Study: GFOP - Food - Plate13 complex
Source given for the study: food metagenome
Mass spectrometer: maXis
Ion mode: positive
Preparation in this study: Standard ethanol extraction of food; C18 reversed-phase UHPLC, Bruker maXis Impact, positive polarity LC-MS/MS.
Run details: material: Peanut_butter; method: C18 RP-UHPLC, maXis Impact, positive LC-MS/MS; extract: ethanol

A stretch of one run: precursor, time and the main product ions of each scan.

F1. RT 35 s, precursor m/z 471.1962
strong (>30%): 144.065 156.065 240.086 252.087 270.096 288.106
medium (5-30%): 97.028 120.080 128.071 166.086 192.065 209.139 253.089 289.110

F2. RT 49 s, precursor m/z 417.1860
strong (>30%): 148.111
medium (5-30%): 120.081 146.096 149.114 175.122 176.106 315.133 345.143 363.154 381.163
weak (<5%): 134.095 147.103 162.091 191.117

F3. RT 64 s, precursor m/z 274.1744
strong (>30%): 86.098 130.048 132.100 136.076 192.068 217.072 228.101 229.107
medium (5-30%): 109.049 148.072 162.058 230.132 231.115 241.097

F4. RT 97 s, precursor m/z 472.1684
strong (>30%): 144.080 217.095
medium (5-30%): 145.083 218.099
weak (<5%): 130.060 171.090 173.106 210.110

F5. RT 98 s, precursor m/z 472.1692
strong (>30%): 144.080 217.096
medium (5-30%): 145.083 218.101
weak (<5%): 72.082 130.064 145.054 171.091 173.103 178.049 201.123 210.110 215.139 278.098

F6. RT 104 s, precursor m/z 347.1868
strong (>30%): 123.043 222.111
medium (5-30%): 124.048 129.139 137.060 165.053 166.084 223.112 228.109 293.182
weak (<5%): 112.111 164.068 167.112 242.101

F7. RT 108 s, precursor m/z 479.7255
strong (>30%): 159.091 230.138 479.726
medium (5-30%): 130.066 212.129 240.096 277.187 303.097 306.168 320.172 329.173 390.698 399.206 422.216

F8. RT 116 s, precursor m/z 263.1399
strong (>30%): 120.081 145.028 170.059 177.054
medium (5-30%): 104.052 116.072 117.032 142.064 146.032 149.058 171.062 178.055 188.070 243.110

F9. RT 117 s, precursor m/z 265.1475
strong (>30%): 145.027 177.053
medium (5-30%): 117.033 120.080 146.031 149.058 178.056
weak (<5%): 89.039 105.070 119.085 134.033 147.080 159.116 175.072

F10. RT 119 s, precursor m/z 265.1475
strong (>30%): 145.027 177.053
medium (5-30%): 117.033 146.031 149.059 178.057
weak (<5%): 89.039 105.071 119.085 120.080 135.079 147.079 159.079 175.072

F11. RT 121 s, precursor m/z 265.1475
strong (>30%): 145.027 177.053
medium (5-30%): 117.032 119.085 146.030 149.058 178.056
weak (<5%): 105.070 120.081 121.064 131.084 135.080 147.080 159.078

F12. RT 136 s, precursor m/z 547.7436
strong (>30%): 185.162 441.667 442.169
medium (5-30%): 86.098 163.039 175.117 213.159 287.133 304.161 377.084 392.679 393.182 442.664 504.243

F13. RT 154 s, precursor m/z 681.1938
strong (>30%): 194.028 323.070
medium (5-30%): 130.048 151.982 177.002 249.051 260.038 306.043 324.072 325.068
weak (<5%): 148.023 195.031 196.024 282.031

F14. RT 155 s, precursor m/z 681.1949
strong (>30%): 194.029 323.070
medium (5-30%): 130.050 151.982 177.002 195.030 196.024 249.050 260.038 306.043 324.073 325.067
weak (<5%): 73.011 282.032

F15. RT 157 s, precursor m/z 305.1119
strong (>30%): 159.046 285.121
medium (5-30%): 73.011 84.044 111.007 128.031 129.017 130.049 139.001 160.050 195.088 196.095 241.094 286.122

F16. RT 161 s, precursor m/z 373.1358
strong (>30%): 373.136
medium (5-30%): 120.080 128.069 158.091 166.085 185.062 194.078 244.054 270.074 285.083 295.101 355.124 356.131 371.159

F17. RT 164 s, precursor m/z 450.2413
strong (>30%): 116.053 207.110 235.108 237.122 255.131
medium (5-30%): 99.025 127.019 129.103 174.075 214.049 221.127 273.088 280.053 366.200

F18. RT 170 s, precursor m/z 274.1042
strong (>30%): 103.054 107.048 108.044 147.042 195.089
medium (5-30%): 104.060 119.048 120.082 126.054 131.047 196.097 198.039 255.108 274.103

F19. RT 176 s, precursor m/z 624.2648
strong (>30%): 141.100 169.095 256.126 622.023
medium (5-30%): 120.079 185.090 207.111 221.074 235.105 238.116 375.199 403.194 552.226 624.264

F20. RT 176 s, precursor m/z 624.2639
strong (>30%): 141.100 169.095 256.126 622.023
medium (5-30%): 120.079 185.090 207.110 221.074 235.105 238.116 375.199 403.194 552.225 624.264

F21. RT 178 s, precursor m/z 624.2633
strong (>30%): 622.022
medium (5-30%): 141.101 169.095 221.074 238.115 256.126 375.199 540.000 552.225 624.264
weak (<5%): 185.090 207.110 235.105 314.147

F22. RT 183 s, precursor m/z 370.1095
strong (>30%): 148.074 166.084
medium (5-30%): 120.079 136.074 149.080 163.038 167.088 194.079 324.104 342.116
weak (<5%): 80.051 87.045 129.101 195.030

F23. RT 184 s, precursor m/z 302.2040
strong (>30%): 211.083 241.094 283.104 285.120
medium (5-30%): 144.079 169.073 185.067 195.088 213.069 213.100 237.101 239.079 242.096 286.123

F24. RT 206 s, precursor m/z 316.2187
strong (>30%): 86.096 144.078 146.058 157.132 188.068
medium (5-30%): 156.079 159.090 189.072 205.093
weak (<5%): 132.079 145.082 158.135 170.058 171.090

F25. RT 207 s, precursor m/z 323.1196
strong (>30%): 148.074 166.084
medium (5-30%): 110.069 120.080 129.100 136.074 146.058 149.081 176.105 189.099 194.079 217.095 262.103 263.097

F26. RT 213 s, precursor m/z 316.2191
strong (>30%): 185.068 211.083 239.078 283.104
medium (5-30%): 86.096 156.078 157.130 188.068 212.087 213.063 235.083 240.081 265.093 284.108

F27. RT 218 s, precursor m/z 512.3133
strong (>30%): 86.097 109.100 120.080 135.114 153.125 188.089 213.120 235.141 283.162 512.313
medium (5-30%): 129.102 171.137 197.126 265.149

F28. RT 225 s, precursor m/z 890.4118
strong (>30%): 110.070 212.100 218.109 226.116 269.120 303.044 337.179 354.209 382.205 443.219 444.202 719.823 754.433 890.408

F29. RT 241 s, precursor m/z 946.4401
strong (>30%): 718.332 944.937
medium (5-30%): 169.094 256.126 375.197 403.191 490.223 534.213 605.249 606.259 690.335 719.337 750.318 946.436

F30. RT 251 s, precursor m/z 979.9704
strong (>30%): 979.971
medium (5-30%): 183.147 211.140 212.099 325.180 326.202 415.227 416.230 817.376 877.425 923.428 947.467 947.964
weak (<5%): 535.314

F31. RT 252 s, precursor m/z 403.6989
strong (>30%): 120.078 219.144 245.109
medium (5-30%): 70.065 121.081 141.098 169.092 217.128 220.147 247.138 300.162 318.175
weak (<5%): 246.111 248.141

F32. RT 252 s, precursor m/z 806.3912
strong (>30%): 245.108 489.224
medium (5-30%): 120.078 217.128 219.144 246.111 247.138 316.158 318.173 392.175 490.227 560.259 562.289 806.391

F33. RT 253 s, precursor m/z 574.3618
strong (>30%): 255.204 556.352 557.354 574.361
medium (5-30%): 120.078 122.094 129.100 161.129 217.129 219.143 227.097 256.208 435.265 558.356

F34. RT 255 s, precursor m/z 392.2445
strong (>30%): 120.078
medium (5-30%): 86.096 121.080 166.081 199.177 233.159 279.164
weak (<5%): 103.051 132.099 144.082 197.124 227.172 234.161 261.154

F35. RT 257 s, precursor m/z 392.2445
strong (>30%): 86.095 120.077
medium (5-30%): 121.060 121.080 137.056 199.172 233.159
weak (<5%): 103.050 105.067 202.106 227.169 234.160 245.176 279.164

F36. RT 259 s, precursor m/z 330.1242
strong (>30%): 120.077 136.072
medium (5-30%): 103.051 107.047 119.045 121.063 123.039 137.072 149.055 165.049 166.082 265.091 293.085 311.093

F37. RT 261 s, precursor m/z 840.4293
strong (>30%): 163.034 213.152 244.122
medium (5-30%): 120.079 129.100 136.072 145.044 164.037 185.158 217.129 245.122 376.211 652.328 840.430

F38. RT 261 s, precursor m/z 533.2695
strong (>30%): 140.102 145.046 161.128 163.056 255.203 273.213 412.310 426.326 435.262 457.192 526.744
medium (5-30%): 85.028 97.025 115.037

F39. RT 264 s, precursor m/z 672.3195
strong (>30%): 188.065 205.091
medium (5-30%): 70.065 129.099 146.055 159.087 183.144 189.068 211.138 212.097 318.172 325.179 415.223 422.229

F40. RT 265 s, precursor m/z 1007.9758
strong (>30%): 415.223 1007.975
medium (5-30%): 183.144 211.138 212.097 325.178 416.226 535.310
weak (<5%): 318.173 422.229 905.432 905.933 950.934 951.436

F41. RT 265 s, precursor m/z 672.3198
strong (>30%): 188.065 205.091
medium (5-30%): 70.065 129.099 146.056 159.087 183.144 189.068 211.139 212.097 318.171 325.177 415.223 422.229

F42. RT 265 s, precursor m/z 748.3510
strong (>30%): 183.144 211.137 415.223
medium (5-30%): 104.050 185.087 203.097 205.092 212.141 316.123 318.172 416.226 431.183 546.260 748.350

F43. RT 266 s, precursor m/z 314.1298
strong (>30%): 121.061 145.024 177.049
medium (5-30%): 93.068 103.052 117.030 122.064 146.027 149.055 178.053
weak (<5%): 91.052 105.042 134.032 314.130

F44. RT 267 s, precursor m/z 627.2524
strong (>30%): 177.049 314.129
medium (5-30%): 121.061 129.100 178.054 315.134 624.018
weak (<5%): 84.080 86.095 136.072 145.022 163.034 316.135 625.291

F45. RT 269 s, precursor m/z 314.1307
strong (>30%): 121.061 144.077 145.024 177.049 286.173 298.170
medium (5-30%): 103.052 105.067 117.032 145.078 149.057 170.093 287.175 299.175

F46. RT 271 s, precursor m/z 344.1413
strong (>30%): 145.025 177.050
medium (5-30%): 117.031 119.046 146.029 149.056 151.072 178.053
weak (<5%): 91.054 118.035 134.032 135.040 136.049 152.074

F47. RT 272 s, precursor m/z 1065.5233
strong (>30%): 145.046 163.056 255.204 273.214 417.327 903.475 1065.525
medium (5-30%): 274.219 325.105 399.315 418.331 435.264 579.376 904.478

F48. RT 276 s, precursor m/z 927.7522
strong (>30%): 183.145 188.066 211.139 415.225
medium (5-30%): 159.089 205.093 212.098 318.174 416.229 534.209 605.245 690.332 718.325 719.331

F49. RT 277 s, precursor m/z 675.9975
strong (>30%): 675.996
medium (5-30%): 86.095 120.079 129.099 136.072 165.087 225.120 226.116 237.130 243.128 263.132 281.108 493.217 493.720

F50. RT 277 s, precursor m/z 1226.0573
strong (>30%): 415.225 437.157 1226.054
medium (5-30%): 207.107 211.141 212.099 235.103 416.230 522.244 546.260 550.240 950.940 951.437 951.935

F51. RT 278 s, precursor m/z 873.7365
strong (>30%): 183.145 188.066 205.093 211.139 415.225 718.327
medium (5-30%): 159.088 212.098 318.175 416.229 534.209 605.245 690.333 719.329

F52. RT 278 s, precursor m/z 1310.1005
strong (>30%): 1310.100
medium (5-30%): 415.226 605.245 690.332 718.327 719.330
weak (<5%): 211.140 416.228 534.209 546.263 606.248 700.317 929.418 1102.992

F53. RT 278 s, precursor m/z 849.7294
strong (>30%): 183.146 188.067 205.093 211.140 212.098 415.225 605.246 718.326
medium (5-30%): 159.088 318.175 416.228 534.208 690.335 719.329

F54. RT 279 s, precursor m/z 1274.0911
strong (>30%): 415.225 718.326 1274.090
medium (5-30%): 211.139 416.229 534.208 546.267 605.246 606.250 647.293 690.332 700.316 719.330 929.420

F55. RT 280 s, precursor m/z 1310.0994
strong (>30%): 415.225 1310.098
medium (5-30%): 211.140 416.229 534.209 546.263 605.245 690.333 718.326 719.330
weak (<5%): 606.247 691.335 700.315 929.419

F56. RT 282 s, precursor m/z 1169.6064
strong (>30%): 204.083 245.107 366.132 583.313 827.412
medium (5-30%): 186.071 246.109 373.164 455.253 584.313 828.412 1046.603 1145.668 1146.675

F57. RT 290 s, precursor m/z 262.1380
strong (>30%): 145.025 177.050
medium (5-30%): 117.031 146.028 149.056 178.053 262.139
weak (<5%): 89.038 112.074 134.032 150.059 158.055 163.035 179.057

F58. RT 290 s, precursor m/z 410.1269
strong (>30%): 263.076
medium (5-30%): 137.057 206.079 235.079 264.079 281.085 282.090 309.080
weak (<5%): 199.055 291.071 310.084 344.136 363.010 392.112

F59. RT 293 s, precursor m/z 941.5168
strong (>30%): 136.072 292.122 421.164 941.516
medium (5-30%): 181.092 197.124 231.165 422.168 441.299 730.361 730.939 731.438 825.940 826.438

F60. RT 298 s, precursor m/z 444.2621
strong (>30%): 86.095 225.119 237.128 254.155 385.248 430.322
medium (5-30%): 113.069 115.083 185.096 195.108 225.166 255.136 272.166 367.239
